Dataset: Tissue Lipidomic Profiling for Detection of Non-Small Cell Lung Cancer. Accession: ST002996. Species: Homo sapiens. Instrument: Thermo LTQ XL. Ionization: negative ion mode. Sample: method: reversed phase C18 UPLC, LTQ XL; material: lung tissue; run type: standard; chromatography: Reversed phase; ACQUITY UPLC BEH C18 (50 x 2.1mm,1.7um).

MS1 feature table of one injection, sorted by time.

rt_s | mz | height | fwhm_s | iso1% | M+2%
14 | 183.0384 | 3.1e4 | 21 | - | -
18 | 144.9906 | 2.3e4 | 15 | - | -
20 | 135.0381 | 3.3e4 | 11 | - | -
20 | 175.9585 | 3.0e4 | 11 | - | -
20 | 196.0144 | 2.3e4 | 17 | - | -
22 | 125.8989 | 5.0e4 | 11 | - | -
22 | 212.9102 | 5.0e4 | 17 | - | -
22 | 372.1402 | 3.2e4 | 17 | - | -
22 | 202.0251 | 3.1e4 | 8 | - | -
29 | 199.0969 | 4.1e4 | 15 | - | -
29 | 219.0085 | 3.3e4 | 22 | - | -
29 | 140.0341 | 3.2e4 | 16 | - | -
29 | 215.9932 | 2.5e4 | 29 | - | -
30 | 119.9456 | 5.3e4 | 8 | - | -
30 | 172.0969 | 4.2e4 | 33 | - | -
30 | 214.1443 | 3.8e4 | 12 | - | -
30 | 117.0543 | 2.9e4 | 22 | - | -
30 | 241.0365 | 2.8e4 | 20 | - | -
32 | 174.0010 | 5.1e4 | 8 | - | -
32 | 278.0929 | 4.4e4 | 21 | - | -
32 | 187.0140 | 3.7e4 | 18 | - | -
32 | 166.0500 | 3.7e4 | 27 | - | -
32 | 159.1016 | 3.1e4 | 18 | - | -
32 | 235.0732 | 2.9e4 | 14 | - | -
32 | 243.0518 | 2.4e4 | 14 | - | -
34 | 125.8988 | 5.1e4 | 20 | - | -
34 | 163.0390 | 3.4e4 | 33 | - | -
34 | 240.0315 | 3.2e4 | 105 | - | -
34 | 226.0616 | 2.8e4 | 27 | - | -
36 | 285.2071 | 5.0e4 | 21 | - | -
36 | 223.0269 | 4.9e4 | 10 | - | -
36 | 698.9114 | 4.1e4 | 20 | - | -
38 | 159.0382 | 3.4e4 | 152 | - | -
38 | 129.9745 | 3.1e4 | 10 | - | -
38 | 252.0235 | 3.0e4 | 12 | - | -
38 | 253.0728 | 2.7e4 | 17 | - | -
40 | 210.0495 | 3.3e4 | 42 | - | -
40 | 193.0346 | 3.1e4 | 16 | - | -
40 | 135.0381 | 3.0e4 | 21 | - | -
40 | 119.0336 | 2.9e4 | 19 | - | -
42 | 160.8410 | 5.3e4 | 21 | - | -
42 | 274.9601 | 3.3e4 | 40 | - | -
42 | 175.0140 | 3.3e4 | 55 | - | -
45 | 189.9051 | 4.5e4 | 47 | - | -
45 | 232.0623 | 4.4e4 | 242 | - | -
45 | 162.8381 | 4.3e4 | 43 | - | -
45 | 146.9072 | 2.6e4 | 13 | - | -
45 | 156.0192 | 2.3e4 | 19 | - | -
47 | 441.2529 | 5.0e4 | 9 | - | -
47 | 305.9367 | 3.5e4 | 25 | - | -
47 | 311.2229 | 3.4e4 | 48 | - | -
47 | 354.7048 | 3.0e4 | 11 | - | -
47 | 194.0716 | 2.5e4 | 32 | - | -
47 | 207.0413 | 2.3e4 | 15 | - | -
49 | 250.1447 | 4.7e4 | 28 | - | -
49 | 281.8420 | 4.5e4 | 66 | - | -
49 | 269.9600 | 3.9e4 | 13 | - | -
51 | 252.8448 | 4.7e4 | 53 | - | -
51 | 218.9055 | 3.7e4 | 109 | - | -
51 | 340.7851 | 3.1e4 | 53 | - | -
51 | 165.0405 | 3.0e4 | 34 | - | -
51 | 214.0727 | 3.0e4 | 19 | - | -
51 | 126.0296 | 3.0e4 | 32 | - | -
53 | 202.0251 | 3.3e4 | 42 | - | -
53 | 146.0712 | 3.3e4 | 26 | - | -
53 | 215.1282 | 2.8e4 | 21 | - | -
53 | 223.0731 | 2.8e4 | 47 | - | -
55 | 324.9425 | 4.4e4 | 187 | - | -
55 | 246.0783 | 3.8e4 | 57 | - | -
55 | 289.7879 | 3.6e4 | 30 | - | -
55 | 352.7077 | 3.6e4 | 23 | - | -
55 | 207.9158 | 3.5e4 | 58 | - | -
55 | 389.1195 | 3.2e4 | 70 | - | -
55 | 111.0074 | 3.0e4 | 38 | - | -
55 | 112.0027 | 2.8e4 | 21 | - | -
55 | 136.0028 | 2.2e4 | 21 | - | -
57 | 172.0619 | 3.3e4 | 19 | - | -
57 | 203.0455 | 2.7e4 | 15 | - | -
59 | 340.1298 | 2.5e4 | 19 | - | -
62 | 217.0724 | 3.7e4 | 42 | - | -
62 | 193.0347 | 3.2e4 | 40 | - | -
62 | 152.0635 | 2.5e4 | 30 | - | -
64 | 100.9322 | 4.3e4 | 80 | - | -
64 | 287.7909 | 4.1e4 | 40 | - | -
64 | 212.8812 | 3.8e4 | 49 | - | -
64 | 214.0727 | 3.4e4 | 87 | - | -
64 | 135.0439 | 2.7e4 | 38 | - | -
64 | 822.5303 | 2.5e4 | 21 | - | -
64 | 301.0177 | 2.5e4 | 19 | - | -
66 | 228.1600 | 2.8e4 | 36 | - | -
68 | 200.0821 | 4.2e4 | 49 | - | -
68 | 214.0252 | 3.6e4 | 67 | - | -
68 | 295.2279 | 2.9e4 | 34 | - | -
68 | 263.9849 | 2.8e4 | 28 | - | -
68 | 282.8435 | 2.7e4 | 40 | - | -
68 | 157.0859 | 2.7e4 | 34 | - | -
68 | 256.0626 | 2.2e4 | 15 | - | -
70 | 216.0308 | 4.6e4 | 19 | - | -
70 | 343.1140 | 3.1e4 | 21 | - | -
70 | 265.0731 | 3.1e4 | 15 | - | -
